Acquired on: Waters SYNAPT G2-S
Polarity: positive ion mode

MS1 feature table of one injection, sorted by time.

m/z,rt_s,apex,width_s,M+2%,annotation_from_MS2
404.173,76,2.0e4,17,-,
159.028,76,1.9e4,33,-,
166.086,76,1.9e4,22,-,
267.145,76,1.7e4,17,-,
333.139,76,1.6e4,38,-,
664.113,76,1.3e4,34,-,
393.094,76,1.3e4,21,-,
136.076,81,2.2e4,24,-,
110.035,81,1.8e4,29,-,
119.049,81,1.6e4,24,-,
371.035,81,1.4e4,26,-,
153.041,85,7.4e4,17,-,
290.134,85,3.5e4,42,4,
161.092,85,2.2e4,42,-,
267.057,93,1.0e5,34,-,
312.115,93,6.0e4,29,3,
123.056,97,1.7e6,16,-,
248.149,97,1.4e5,34,1,
328.089,97,1.9e4,29,13,
261.144,102,9.1e4,34,2,C11H21N2O5+
404.173,102,4.1e4,17,-,
506.096,102,3.6e4,37,13,
240.102,102,2.3e4,33,-,
673.087,102,2.3e4,42,30,
360.184,102,2.1e4,17,-,
306.154,102,2.1e4,24,-,
651.109,106,1.8e5,37,18,
635.138,111,7.8e5,37,13,
538.124,111,5.7e4,33,13,C18H28N5O10S2+
667.074,111,4.5e4,42,31,
595.145,111,2.7e4,33,14,
613.156,114,1.4e6,33,12,
484.114,114,2.4e5,33,11,
267.144,114,3.9e4,17,-,
231.043,114,3.8e4,33,5,
359.202,114,2.3e4,25,-,
307.082,119,2.3e5,29,-,
355.073,119,2.0e5,33,10,
130.050,119,1.4e5,29,-,
308.087,119,7.4e4,33,4,
275.566,119,6.2e4,29,-,
298.569,119,6.1e4,34,-,
409.083,119,5.6e4,33,11,
657.119,119,5.0e4,42,13,
666.068,119,2.8e4,42,-,
326.055,119,2.5e4,34,-,
269.566,119,2.4e4,33,-,
689.056,119,2.1e4,42,35,
679.101,119,2.1e4,42,8,
242.561,119,1.9e4,29,-,
243.043,119,1.8e4,38,-,
257.076,119,1.8e4,33,-,
218.138,135,2.1e4,29,-,
423.079,140,1.5e4,17,-,
385.127,144,1.7e5,17,7,C14H21N6O5S+
136.062,144,1.4e5,17,-,
407.109,144,1.1e5,17,6,
276.143,144,4.1e4,25,-,
250.074,144,3.1e4,17,-,
429.091,144,3.1e4,17,-,
170.065,144,1.8e4,17,-,
134.027,144,1.5e4,17,-,
284.080,144,1.5e4,17,-,
160.076,156,3.9e4,16,-,
137.046,160,1.2e6,25,-,
291.069,160,1.1e6,25,-,C10H12N4NaO5+
559.148,160,7.6e5,25,4,C20H24N8NaO10+
159.028,160,2.7e5,29,-,
307.043,160,2.1e5,29,7,
313.051,160,4.0e4,29,2,
119.036,160,3.2e4,25,-,
110.035,160,2.4e4,25,-,
269.087,160,2.3e4,21,-,
581.129,160,2.1e4,21,-,
422.100,160,1.8e4,21,-,
220.998,160,1.6e4,29,-,
591.085,160,1.4e4,21,18,
843.191,160,1.3e4,17,-,
152.057,164,9.8e4,22,-,C5H6N5O+
306.080,164,5.7e4,22,-,
574.158,164,2.8e4,17,-,
322.055,164,1.4e4,17,-,
262.164,173,3.7e4,21,-,
348.069,177,2.4e4,16,-,
588.107,181,7.4e4,17,5,
293.073,181,4.1e4,17,-,
610.089,181,3.6e4,17,-,
217.104,181,1.9e4,21,-,
367.148,181,1.7e4,17,-,
453.120,185,2.8e5,16,-,
469.094,185,6.4e4,12,-,
137.108,185,1.6e4,21,-,
475.102,185,1.4e4,16,-,
120.081,190,6.6e5,17,-,
103.055,190,7.3e4,17,-,
210.050,190,5.0e4,17,-,
417.243,190,3.4e4,33,4,
166.086,190,3.1e4,17,-,
250.093,193,3.1e5,17,-,
136.062,193,1.4e5,17,-,C5H6N5+
615.171,193,2.1e4,12,-,
153.041,198,3.2e4,17,-,
188.070,202,2.9e5,21,1,
146.060,202,1.5e5,21,-,
144.081,202,4.4e4,21,-,
118.065,202,4.2e4,21,-,
249.061,202,3.0e4,21,-,
227.079,202,2.3e4,21,-,
464.079,202,2.2e4,16,-,2-[[9-[(2S;3S;4R;5R)-3;4-dihydroxy-5-(phosphonooxymethyl)oxolan-2-yl]purin-6-yl]amino]butanedioic acid; C14H18N5O11P [M+H]+
170.060,202,2.0e4,21,-,
130.050,202,1.8e4,29,-,
677.148,207,5.6e4,21,-,
476.275,207,1.4e4,26,-,
404.160,214,3.1e5,12,6,
382.178,214,1.6e5,12,3,
240.102,214,8.2e4,12,-,
338.189,214,8.1e4,12,3,
420.134,214,6.0e4,12,14,
185.098,214,2.1e4,12,-,
317.092,214,2.1e4,12,-,
459.146,219,3.1e4,12,-,
294.598,219,2.8e4,12,-,
250.093,236,8.9e5,16,-,
136.062,236,3.9e5,16,-,C5H6N5+
420.154,240,3.4e4,12,-,
242.100,244,5.1e4,12,-,
550.124,244,3.4e4,12,-,
220.117,244,2.5e4,12,-,
404.160,249,4.7e5,12,6,
382.178,249,3.5e5,12,-,
338.189,249,1.6e5,12,5,
334.185,249,1.0e5,14,-,
420.134,249,6.3e4,12,12,
185.098,249,4.2e4,12,-,
317.092,249,3.4e4,12,-,
232.154,249,2.7e4,21,-,
186.105,249,2.5e4,17,-,
217.104,252,7.5e4,17,-,
439.099,252,2.9e4,63,4,C17H20N4O8P+
348.069,252,2.7e4,63,-,
188.070,261,9.2e5,17,1,
146.060,261,4.6e5,17,-,
144.081,261,1.4e5,17,-,
118.065,261,1.3e5,17,-,
249.060,261,6.9e4,17,-,
170.060,261,6.1e4,17,-,
227.079,261,5.8e4,17,-,
786.159,261,3.5e4,55,9,
808.141,261,3.0e4,55,9,
159.092,261,2.6e4,14,-,
132.081,261,2.0e4,14,-,
686.150,266,1.9e5,12,-,
664.168,270,4.6e5,12,13,
261.130,270,9.4e4,12,-,
708.131,270,4.3e4,12,-,
718.086,270,2.8e4,12,-,
566.192,270,2.2e4,12,-,
130.050,270,1.5e4,17,-,
417.243,273,4.2e4,16,-,C17H33N6O6+
593.058,282,2.8e4,12,-,
592.806,282,2.4e4,17,-,
615.346,282,1.6e4,17,-,
304.174,296,8.1e4,16,-,
261.131,303,6.7e4,16,-,
675.772,303,6.2e4,16,-,
664.782,303,5.8e4,16,-,
615.345,303,3.7e4,21,-,
687.770,303,2.3e4,12,-,
261.144,303,1.6e4,12,-,
648.292,312,1.7e4,17,-,
136.062,317,3.8e5,12,-,
298.096,317,3.7e5,12,-,
305.157,320,2.0e5,17,-,
133.086,320,3.1e4,26,-,
177.112,320,1.5e4,26,-,
622.321,325,2.5e4,16,-,
622.070,325,2.0e4,16,-,
279.685,329,1.8e4,26,-,
654.335,333,1.5e4,16,-,
246.169,341,4.5e4,17,-,
305.156,346,5.5e5,17,-,
283.174,346,2.2e5,12,-,
786.160,355,5.3e4,25,10,
808.141,355,3.7e4,25,9,
439.099,359,4.2e4,30,4,C17H20N4O8P+
348.069,359,3.8e4,30,-,
136.062,359,1.7e4,35,-,
435.204,368,2.9e4,21,-,
684.672,368,1.4e4,17,-,
654.335,368,1.4e4,17,-,
457.110,371,3.7e4,12,-,C17H22N4O9P+
479.091,371,2.5e4,12,-,
285.097,376,2.8e4,55,-,
327.200,385,2.8e5,16,3,
349.182,385,2.1e5,16,-,
344.227,385,3.3e4,12,-,
177.112,385,2.5e4,12,-,
365.155,385,2.1e4,12,-,
767.397,389,1.7e4,12,-,
789.381,389,1.5e4,17,-,
727.707,392,2.0e4,26,-,
505.773,406,1.4e4,21,-,
377.144,415,6.8e4,21,-,C17H21N4O6+
399.126,415,4.7e4,21,-,
777.879,415,2.5e4,34,-,
777.628,418,1.5e4,39,-,
371.226,422,1.4e6,12,-,
393.208,422,7.0e5,12,-,
388.253,422,5.3e5,12,-,
758.967,440,6.7e4,26,-,
605.306,440,6.3e4,14,-,
758.767,440,6.1e4,30,-,
759.167,440,4.4e4,30,-,
758.566,440,3.2e4,26,-,
759.368,440,2.6e4,34,-,
627.288,440,2.3e4,17,-,
616.296,440,2.1e4,21,-,
415.252,448,4.5e5,12,-,
432.278,448,4.2e5,12,-,
437.234,448,2.5e5,12,-,
478.233,457,3.9e4,18,-,
637.309,457,2.7e4,21,13,
637.978,457,1.7e4,18,-,
660.768,461,1.7e5,25,-,
660.625,461,1.4e5,30,-,
661.054,461,1.2e5,25,-,
578.298,461,8.1e4,30,-,
578.423,461,7.4e4,25,-,
661.198,461,7.2e4,30,-,
770.561,461,7.0e4,25,-,
621.314,461,6.3e4,35,3,
578.172,461,6.3e4,25,-,
660.481,461,6.0e4,25,-,
709.643,461,5.6e4,35,-,
621.440,461,5.4e4,30,-,
578.549,461,4.9e4,25,-,
594.556,461,4.6e4,30,-,
661.341,461,4.6e4,43,-,
621.565,461,4.4e4,30,-,
792.571,461,3.2e4,30,-,
770.393,461,3.0e4,30,-,
827.749,461,2.2e4,39,-,
594.054,461,2.1e4,25,-,
619.314,461,1.9e4,30,-,
621.065,461,1.6e4,35,-,
587.303,461,1.6e4,30,-,
621.815,461,1.5e4,30,-,
621.690,466,2.3e4,30,-,
671.060,466,2.3e4,30,-,
671.202,466,1.9e4,25,-,
671.344,466,1.3e4,43,-,
236.125,470,1.3e5,13,-,
565.599,470,2.1e4,18,-,
660.911,475,1.6e5,25,-,
770.728,475,8.8e4,25,-,
771.061,475,5.6e4,25,-,
578.048,475,2.6e4,25,-,
546.620,475,2.2e4,43,-,
546.787,475,2.0e4,25,-,
771.394,475,2.0e4,25,-,
578.800,475,1.8e4,30,-,
689.349,475,1.7e4,16,-,
658.834,475,1.5e4,25,-,
710.072,478,1.8e5,30,-,
709.930,478,1.8e5,35,-,
679.061,478,1.7e5,30,-,
679.205,478,1.5e5,30,-,
709.786,478,1.3e5,35,-,
710.215,478,1.2e5,30,-,
678.919,478,1.2e5,30,-,
679.348,478,1.2e5,30,5,
710.359,478,8.2e4,43,5,
792.071,478,8.1e4,30,-,
594.305,478,7.9e4,43,-,
828.083,478,7.6e4,30,-,
679.491,478,6.9e4,30,-,
594.430,478,6.2e4,30,-,
827.915,478,5.9e4,30,-,
791.903,478,5.6e4,30,-,
792.405,478,5.2e4,30,-,
678.775,478,5.2e4,30,14,
594.180,478,5.0e4,30,-,
710.502,478,4.6e4,30,-,
621.189,478,4.1e4,35,-,
679.634,478,3.5e4,39,-,
694.923,478,2.9e4,18,-,
670.916,478,2.7e4,30,-,
695.066,478,2.6e4,30,-,
791.736,478,2.5e4,30,-,
695.209,478,2.2e4,30,-,
694.779,478,2.0e4,30,-,
670.772,478,1.9e4,30,-,
695.353,478,1.8e4,39,-,
619.063,478,1.8e4,25,-,
594.806,478,1.8e4,34,-,
782.568,478,1.4e4,30,-,
677.632,478,1.3e4,26,-,
758.962,482,5.2e4,16,-,
777.879,487,1.4e5,18,-,
793.377,491,1.4e4,23,-,
758.767,496,1.0e5,17,-,
759.166,496,8.4e4,17,-,
759.366,496,5.0e4,26,-,
727.354,508,1.3e4,17,-,
796.901,512,1.5e4,21,-,
779.386,526,1.8e4,25,-,
757.402,526,1.6e4,17,-,
752.361,564,1.9e4,25,-,
735.404,586,2.0e4,53,-,
808.744,590,1.1e5,31,-,
808.894,590,1.0e5,22,-,
808.794,590,1.0e5,22,-,
763.181,590,6.0e4,27,-,
808.643,590,5.9e4,22,-,
808.994,590,5.9e4,27,-,
839.400,590,5.7e4,31,-,
770.375,590,5.6e4,22,-,
799.620,590,5.6e4,22,-,
763.230,590,5.5e4,26,-,
799.573,590,5.1e4,27,-,
763.136,590,5.1e4,22,-,
799.383,590,5.0e4,22,-,
799.430,590,4.9e4,22,-,
839.553,590,4.6e4,17,-,
839.352,590,4.5e4,22,-,
730.132,590,4.2e4,22,-,
763.319,590,4.1e4,31,-,
839.601,590,3.7e4,17,-,
763.413,590,3.4e4,17,-,
799.335,590,3.3e4,31,-,
835.199,590,3.3e4,27,-,
839.650,590,3.2e4,26,-,
730.219,590,3.1e4,22,-,
730.175,590,3.1e4,22,-,
835.358,590,2.9e4,22,-,
766.877,590,2.8e4,22,-,
756.127,590,2.8e4,22,-,
832.650,590,2.7e4,22,-,
699.709,590,2.4e4,22,-,
767.002,590,2.3e4,26,-,
755.875,590,2.3e4,36,-,
735.357,590,2.3e4,27,-,
699.794,590,2.3e4,22,-,
839.751,590,2.1e4,26,-,
807.887,590,2.0e4,22,-,
785.592,590,1.9e4,26,-,
755.998,590,1.9e4,31,-,
799.809,590,1.8e4,17,-,
764.995,590,1.8e4,31,-,
803.191,590,1.7e4,26,-,
785.992,590,1.7e4,17,-,
783.280,590,1.7e4,27,-,
767.251,590,1.7e4,17,-,
766.627,590,1.6e4,37,-,
832.149,590,1.6e4,31,-,
807.636,590,1.6e4,22,-,
730.349,590,1.5e4,37,-,
800.386,590,1.5e4,49,-,
756.363,590,1.5e4,22,-,
672.002,590,1.5e4,17,-,
780.900,590,1.4e4,17,-,
810.394,590,1.3e4,22,-,
839.451,595,6.0e4,22,-,
799.526,595,5.4e4,22,-,
799.478,595,5.4e4,22,-,
839.502,595,5.1e4,22,-,
763.273,595,4.4e4,22,-,
763.366,595,4.3e4,26,-,
763.090,595,4.0e4,22,-,
730.001,595,3.9e4,22,-,
730.089,595,3.8e4,22,-,
839.299,595,3.8e4,22,-,
730.045,595,3.6e4,26,-,
835.252,595,3.0e4,37,-,
799.764,595,3.0e4,17,-,
803.693,595,2.8e4,35,-,
686.330,595,2.7e4,26,-,
729.958,595,2.7e4,22,-,
763.048,595,2.7e4,22,-,
763.457,595,2.6e4,26,-,
832.399,595,2.5e4,36,-,
835.093,595,2.5e4,31,-,
839.200,595,2.5e4,26,-,
799.287,595,2.4e4,22,-,
699.752,595,2.3e4,17,-,
699.668,595,2.3e4,17,-,
763.003,595,2.3e4,26,-,
729.914,595,2.3e4,17,-,
785.791,595,2.3e4,26,-,
730.306,595,2.3e4,22,-,
730.262,595,2.0e4,26,-,
835.466,595,1.9e4,17,-,
699.626,595,1.8e4,17,-,
786.388,595,1.7e4,26,-,
729.867,595,1.7e4,17,-,
699.543,595,1.7e4,26,-,
786.192,595,1.6e4,22,-,
839.151,595,1.6e4,31,-,
799.237,595,1.5e4,22,-,
797.379,595,1.4e4,26,-,
